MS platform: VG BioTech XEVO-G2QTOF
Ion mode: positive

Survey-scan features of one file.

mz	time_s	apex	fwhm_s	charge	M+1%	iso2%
169.086	429	1.0e3	3	-	-	-
454.270	429	5.5e2	2	-	-	-
454.265	430	5.3e2	2	-	-	-
488.302	430	5.7e2	2	-	-	-
453.262	431	1.2e3	1	-	-	-
158.959	431	7.3e2	2	-	-	-
283.168	431	6.9e2	2	-	-	-
507.206	432	4.6e2	1	-	-	-
158.004	432	5.1e2	3	-	-	-
434.235	433	6.6e2	1	-	-	-
434.241	434	1.4e3	3	-	-	-
487.293	434	5.2e2	2	-	-	-
507.215	434	1.4e3	4	-	-	-
415.227	434	1.4e3	4	-	-	-
452.243	434	5.4e2	1	-	-	-
515.318	434	5.2e2	3	-	-	-
487.290	436	4.7e2	3	-	-	-
437.269	436	1.0e3	3	-	-	-
487.281	436	4.7e2	2	-	-	-
267.174	444	1.4e3	2	1	29	-
453.256	444	7.7e2	1	-	-	-
436.256	444	1.1e3	3	1	18	-
293.191	444	9.1e2	2	1	22	-
312.201	444	4.7e2	1	-	-	-
471.269	444	4.7e2	2	-	-	-
453.268	445	7.3e2	3	-	-	-
267.173	445	1.2e3	2	-	-	-
423.289	445	4.6e2	1	-	-	-
158.003	445	5.2e2	5	-	-	-
158.001	446	5.9e2	2	-	-	-
311.202	446	8.8e2	1	-	-	-
261.053	447	6.7e2	3	-	-	-
245.078	447	6.8e2	2	-	-	-
223.097	447	8.4e2	3	-	-	-
158.959	454	6.4e2	2	-	-	-
497.268	454	6.9e2	3	-	-	-
158.003	456	5.6e2	4	-	-	-
497.274	456	5.4e2	2	-	-	-
139.987	457	4.6e2	1	-	-	-
110.019	458	4.8e2	1	-	-	-
184.984	458	5.7e2	3	-	-	-
158.961	459	6.8e2	7	-	-	-
158.000	459	5.8e2	1	-	-	-
509.222	460	5.4e2	1	-	-	-
435.252	460	1.3e3	3	-	-	-
435.262	460	6.9e2	1	-	-	-
488.299	460	1.2e3	2	-	-	-
435.257	462	7.2e2	1	-	-	-
224.162	462	5.5e2	1	-	-	-
173.172	463	6.2e2	3	-	-	-
158.003	463	5.0e2	5	-	-	-
451.246	467	1.2e3	4	-	-	-
224.166	471	4.8e2	5	-	-	-
184.983	471	5.6e2	1	-	-	-
158.003	472	4.7e2	4	-	-	-
184.985	472	5.8e2	1	-	-	-
224.167	475	4.9e2	1	-	-	-
169.084	476	5.2e2	1	-	-	-
488.297	477	5.4e2	1	-	-	-
285.188	477	6.2e2	1	-	-	-
285.184	478	6.5e2	3	-	-	-
158.961	478	5.2e2	7	-	-	-
509.234	478	4.7e2	1	-	-	-
169.085	478	1.0e3	4	1	15	-
453.263	478	8.5e2	3	-	-	-
516.329	478	5.6e2	3	1	34	-
158.002	481	4.9e2	6	-	-	-
184.987	482	6.7e2	1	-	-	-
184.987	486	4.7e2	1	-	-	-
183.080	487	1.5e3	4	1	20	-
129.127	487	6.6e2	4	-	-	-
467.244	488	5.2e2	2	-	-	-
450.235	489	8.7e2	2	-	-	-
450.242	489	5.2e2	1	-	-	-
183.081	490	6.1e2	1	-	-	-
184.985	491	6.8e2	14	-	-	-
139.988	491	5.1e2	2	-	-	-
158.961	493	5.2e2	3	-	-	-
111.521	493	5.0e2	1	-	-	-
90.506	495	4.9e2	4	-	-	-
111.119	498	6.8e2	1	-	-	-
199.170	499	4.6e2	5	-	-	-
111.116	499	5.6e2	5	-	-	-
90.506	500	4.9e2	3	-	-	-
224.166	502	5.6e2	2	-	-	-
139.988	504	5.3e2	1	-	-	-
184.984	505	5.5e2	1	-	-	-
111.522	505	5.8e2	0	-	-	-
184.986	507	6.3e2	8	-	-	-
111.521	509	4.7e2	5	-	-	-
90.505	510	5.1e2	2	-	-	-
224.164	513	4.9e2	2	-	-	-
90.506	515	5.1e2	2	-	-	-
184.986	515	7.2e2	4	-	-	-
184.983	516	4.8e2	1	-	-	-
184.985	518	5.5e2	2	-	-	-
224.164	520	4.9e2	3	-	-	-
224.166	521	5.5e2	1	-	-	-
139.988	521	5.0e2	2	-	-	-
90.505	522	5.1e2	2	-	-	-
139.988	524	4.6e2	2	-	-	-
111.521	525	5.4e2	1	-	-	-
184.985	525	7.4e2	13	-	-	-
224.166	527	5.3e2	1	-	-	-
224.163	530	4.8e2	5	-	-	-
184.988	533	6.6e2	1	-	-	-
139.987	535	6.2e2	2	-	-	-
139.989	537	4.6e2	2	-	-	-
90.506	537	6.2e2	0	-	-	-
184.987	538	5.8e2	1	-	-	-
224.166	540	6.3e2	7	-	-	-
184.985	540	8.1e2	8	-	-	-
184.987	543	8.1e2	3	-	-	-
90.506	543	5.4e2	6	-	-	-
224.165	545	5.8e2	4	-	-	-
520.344	547	1.0e3	1	-	-	-
284.331	547	6.5e2	2	-	-	-
520.339	548	1.2e3	3	-	-	-
111.521	548	5.5e2	3	-	-	-
113.017	550	4.6e2	1	-	-	-
200.200	551	7.7e2	2	-	-	-
224.166	551	5.4e2	4	-	-	-
224.162	552	6.0e2	2	-	-	-
353.270	552	5.5e2	2	-	-	-
224.166	552	5.7e2	2	1	13	-
224.163	555	5.8e2	1	-	-	-
224.164	556	6.7e2	2	-	-	-
90.505	556	5.9e2	1	-	-	-
184.985	557	8.4e2	10	-	-	-
90.506	557	5.3e2	2	-	-	-
224.163	561	5.9e2	2	-	-	-
111.521	564	6.8e2	2	-	-	-
139.988	565	6.7e2	10	-	-	-
224.164	568	6.6e2	5	-	-	-
224.162	572	6.8e2	1	-	-	-
224.167	573	5.6e2	2	1	24	-
224.163	575	5.6e2	1	-	-	-
111.521	575	5.9e2	1	-	-	-
139.988	576	6.5e2	7	-	-	-
90.505	576	6.3e2	3	-	-	-
90.507	576	4.7e2	2	-	-	-
224.165	577	6.3e2	7	-	-	-
354.408	577	8.8e2	3	-	-	-
354.414	578	5.0e2	1	-	-	-
354.407	579	5.9e2	3	-	-	-
90.506	580	5.4e2	5	-	-	-
139.987	583	6.2e2	13	-	-	-
224.167	583	5.0e2	1	-	-	-
224.163	584	6.2e2	1	-	-	-
139.990	585	4.8e2	1	-	-	-
224.165	586	6.4e2	2	-	-	-
90.506	587	6.3e2	4	-	-	-
90.509	588	5.8e2	1	-	-	-
90.506	590	6.1e2	2	-	-	-
224.164	591	6.6e2	4	-	-	-
139.990	596	5.4e2	1	-	-	-
184.985	602	1.0e3	26	-	-	-
90.505	602	6.4e2	1	-	-	-
149.023	607	1.1e3	5	-	-	-
283.266	611	5.7e2	2	1	14	-
184.986	614	7.0e2	1	-	-	-
224.162	616	6.5e2	2	-	-	-
224.165	617	8.9e2	2	-	-	-
283.262	618	6.9e2	8	-	-	-
283.264	620	7.1e2	1	-	-	-
224.165	620	9.3e2	8	-	-	-
283.265	623	5.7e2	1	-	-	-
186.982	625	4.9e2	3	-	-	-
283.259	626	5.0e2	1	-	-	-
223.988	626	4.7e2	4	-	-	-
91.504	628	4.8e2	1	-	-	-
173.132	628	5.1e2	2	-	-	-
113.016	628	4.9e2	1	-	-	-
139.988	628	7.3e2	6	-	-	-
113.015	630	4.9e2	1	-	-	-
90.507	634	5.1e2	1	-	-	-
139.987	634	7.4e2	3	-	-	-
283.263	634	6.4e2	3	-	-	-
283.263	635	7.4e2	2	-	-	-
139.987	635	6.2e2	4	-	-	-
111.116	635	5.1e2	1	-	-	-
283.261	638	6.1e2	1	-	-	-
283.263	641	5.7e2	4	1	20	-
112.518	642	4.7e2	1	-	-	-
283.258	642	5.1e2	2	-	-	-
113.016	643	5.8e2	2	-	-	-
184.985	644	9.3e2	7	-	-	-
139.987	644	7.4e2	6	-	-	-
111.521	644	8.3e2	2	-	-	-
284.911	644	4.7e2	8	-	-	-
90.506	645	7.0e2	3	-	-	-
224.164	645	1.2e3	5	-	-	-
112.518	645	5.0e2	4	-	-	-
283.254	648	5.3e2	1	-	-	-
606.243	649	1.0e3	3	-	-	-
606.258	650	8.8e2	1	-	-	-
608.261	650	1.1e3	2	1	15	-
255.231	651	6.0e2	3	-	-	-
607.241	651	8.2e2	0	-	-	-
263.237	651	6.2e2	3	-	-	-
188.960	651	4.8e2	1	-	-	-
607.265	652	7.2e2	1	-	-	-
284.262	652	4.7e2	1	-	-	-
281.250	652	1.1e3	1	-	-	-
297.242	652	4.8e2	1	-	-	-
570.600	652	5.9e2	3	-	-	-
281.241	652	5.0e2	2	-	-	-
223.989	653	5.5e2	2	-	-	-
280.259	653	6.6e2	3	-	-	-
570.590	653	6.4e2	1	1	35	-
377.328	653	7.2e2	1	-	-	-
255.234	653	5.7e2	1	-	-	-
547.358	653	5.0e2	3	-	-	-
225.172	654	5.4e2	2	-	-	-
279.233	654	5.1e2	1	-	-	-
153.129	654	5.7e2	1	-	-	-
459.307	654	6.1e2	1	-	-	-
327.259	654	5.2e2	3	1	17	-
327.252	654	1.0e3	2	-	-	-
280.265	654	6.2e2	2	-	-	-
377.327	656	1.1e3	3	-	-	-
255.233	656	5.4e2	4	-	-	-
352.321	656	1.5e3	3	-	-	-
268.272	656	1.3e3	7	-	-	-
249.256	656	9.0e2	5	-	-	-
297.240	656	6.0e2	2	-	-	-
279.231	656	5.4e2	2	-	-	-
679.447	656	4.6e2	3	1	26	-
279.228	656	4.7e2	1	1	29	-
459.310	656	6.8e2	1	-	-	-
547.365	657	5.1e2	2	-	-	-
635.415	657	4.9e2	1	-	-	-
297.241	657	6.4e2	2	-	-	-
171.149	657	6.6e2	3	-	-	-
482.410	657	5.0e2	1	-	-	-
526.431	657	6.5e2	2	-	-	-
591.387	657	6.1e2	1	1	22	-
626.662	657	1.2e3	1	-	-	-
112.019	657	4.6e2	0	-	-	-
279.233	657	5.9e2	2	-	-	-
570.460	658	6.8e2	1	-	-	-
153.126	658	4.6e2	4	-	-	-
547.356	658	5.2e2	0	-	-	-
149.023	658	1.0e3	11	-	-	-
459.315	658	5.5e2	2	-	-	-
377.323	658	8.6e2	1	-	-	-
503.337	658	6.6e2	3	-	-	-
438.380	658	5.8e2	6	-	-	-
482.403	658	7.6e2	2	1	20	-
415.276	658	4.8e2	1	-	-	-
421.349	658	5.4e2	3	-	-	-
355.067	659	4.9e2	1	1	27	-
144.983	659	9.9e2	1	-	-	-
377.327	659	1.0e3	2	-	-	-
268.274	659	6.3e2	1	-	-	-
171.148	660	7.8e2	2	-	-	-
377.319	660	7.6e2	1	-	-	-
415.283	660	5.8e2	1	-	-	-
794.237	660	5.7e2	1	-	-	-
777.233	660	5.0e2	1	-	-	-
278.211	660	5.3e2	1	-	-	-
279.230	660	4.6e2	2	-	-	-
240.161	660	7.2e2	2	-	-	-
179.069	660	4.9e2	2	-	-	-
281.247	661	1.3e3	7	-	-	-
693.185	661	1.1e3	2	1	32	-
171.150	661	7.4e2	1	-	-	-
710.215	661	7.9e2	1	-	-	-
731.143	661	7.2e2	1	1	50	18
778.242	661	5.6e2	2	-	-	-
778.274	661	6.8e2	1	-	-	-
153.130	661	5.2e2	2	-	-	-
626.666	661	4.7e2	1	-	-	-
694.181	661	4.7e2	2	-	-	-
777.253	661	1.5e3	2	-	-	-
171.149	662	6.9e2	2	1	17	-
795.261	662	5.0e2	1	-	-	-
778.261	662	5.6e2	1	-	-	-
279.234	662	5.4e2	1	-	-	-
297.246	662	4.7e2	1	-	-	-
281.247	663	1.5e3	4	-	-	-
171.138	663	8.4e2	2	-	-	-
102.125	663	4.8e2	1	-	-	-
441.265	663	7.3e2	2	-	-	-
153.138	663	5.8e2	1	-	-	-
268.272	663	5.0e2	1	-	-	-
171.147	663	8.5e2	1	1	13	-
610.280	663	5.9e2	1	-	-	-
356.351	663	4.9e2	1	-	-	-
184.133	664	4.7e2	1	-	-	-
158.117	664	4.6e2	5	-	-	-
609.284	664	6.7e2	2	1	35	-
609.264	665	8.9e2	1	1	21	-
339.353	665	5.2e2	1	-	-	-
207.160	665	4.9e2	8	-	-	-
257.267	665	1.2e3	2	1	12	-
153.129	665	4.6e2	1	-	-	-
354.406	666	4.9e2	3	-	-	-
1241.515	666	6.7e2	1	1	74	-
659.227	666	1.4e3	2	-	-	-
1241.536	667	1.2e3	2	1	93	27
267.269	667	7.6e2	2	-	-	-
660.231	667	7.4e2	2	1	30	-
240.160	668	9.2e2	4	-	-	-
623.286	668	1.5e3	1	-	-	-
265.251	668	9.2e2	1	-	-	-
623.266	668	6.7e2	1	-	-	-
184.133	668	5.6e2	3	-	-	-
338.341	668	7.0e2	2	-	-	-
610.278	668	1.2e3	3	-	-	-
354.337	668	1.1e3	2	-	-	-
245.114	668	5.6e2	4	-	-	-
608.263	669	5.2e2	1	-	-	-
336.331	669	5.9e2	1	-	-	-
620.250	669	7.9e2	1	-	-	-
338.346	669	5.3e2	1	-	-	-
254.154	669	4.8e2	4	-	-	-
104.109	669	4.7e2	1	-	-	-
240.161	670	8.3e2	1	-	-	-
609.265	670	8.0e2	1	-	-	-
622.282	670	5.1e2	1	-	-	-
200.165	670	6.8e2	5	-	-	-
637.268	671	1.0e3	2	-	-	-
631.234	671	1.0e3	2	1	44	-
596.294	671	5.1e2	1	-	-	-
228.195	671	6.0e2	1	-	-	-
591.263	672	8.8e2	2	-	-	-
637.278	672	6.9e2	1	-	-	-
245.118	672	5.6e2	1	-	-	-
228.196	672	5.1e2	1	-	-	-
200.167	673	4.7e2	1	-	-	-
146.978	673	6.3e2	1	-	-	-
130.159	673	5.3e2	4	-	-	-
202.179	673	4.6e2	1	-	-	-
240.160	673	1.1e3	5	-	-	-
270.279	674	5.7e2	2	-	-	-
146.980	674	6.9e2	13	-	-	-
225.168	674	1.5e3	2	-	-	-
200.164	674	6.7e2	4	-	-	-
112.087	674	5.2e2	2	-	-	-
289.141	675	4.6e2	2	-	-	-
228.195	675	5.1e2	2	-	-	-
171.148	675	6.4e2	2	-	-	-
240.159	676	7.5e2	1	1	28	-
184.133	676	5.5e2	2	-	-	-
240.161	676	8.9e2	1	-	-	-
354.411	676	4.7e2	2	-	-	-
384.344	677	5.9e2	1	-	-	-
171.150	677	6.5e2	2	-	-	-
354.409	677	4.6e2	1	-	-	-
339.345	678	9.4e2	3	-	-	-
422.303	678	1.3e3	4	-	-	-
384.348	678	1.1e3	2	-	-	-
289.140	679	4.8e2	1	-	-	-
245.115	679	6.0e2	4	-	-	-
171.147	679	6.2e2	1	-	-	-
200.165	680	6.6e2	3	-	-	-
104.107	680	9.4e2	12	-	-	-
184.137	680	5.5e2	1	-	-	-
158.118	681	1.0e3	5	-	-	-
153.139	681	6.9e2	6	-	-	-
226.179	681	1.0e3	5	-	-	-
245.117	682	6.2e2	2	-	-	-
202.181	682	4.7e2	1	-	-	-
240.161	682	1.2e3	4	-	-	-
338.344	682	1.3e3	3	-	-	-
593.278	682	4.7e2	1	-	-	-
289.141	683	4.6e2	3	-	-	-
245.111	684	4.8e2	1	-	-	-
639.284	685	4.9e2	2	1	60	-
610.301	685	6.1e2	2	1	17	-
655.275	685	6.5e2	3	1	40	-
338.341	685	9.1e2	4	-	-	-
245.115	687	1.1e3	8	-	-	-
240.160	687	9.3e2	3	-	-	-
610.183	687	4.7e2	2	-	-	-
130.159	687	5.8e2	5	-	-	-
610.174	687	5.1e2	1	-	-	-
289.141	687	4.7e2	3	-	-	-
225.168	688	1.2e3	3	-	-	-
240.156	689	7.2e2	2	1	22	-
284.295	689	1.1e3	3	-	-	-
124.086	689	5.8e2	4	-	-	-
281.296	690	1.3e3	4	-	-	-
240.162	690	5.9e2	1	-	-	-
985.643	690	5.2e2	1	-	-	-
392.287	690	1.3e3	4	-	-	-
607.278	690	4.8e2	3	-	-	-
985.620	690	4.7e2	1	1	49	-
279.165	690	4.7e2	1	-	-	-
279.157	691	9.2e2	3	-	-	-
167.033	691	6.6e2	4	-	-	-
607.296	691	5.5e2	3	1	34	-
336.326	691	1.1e3	2	-	-	-
985.646	691	7.4e2	2	-	-	-
289.141	691	5.9e2	3	-	-	-
279.161	691	5.8e2	2	-	-	-
898.599	691	9.6e2	2	-	-	-
153.137	691	5.0e2	2	-	-	-
941.618	692	1.4e3	6	1	42	-
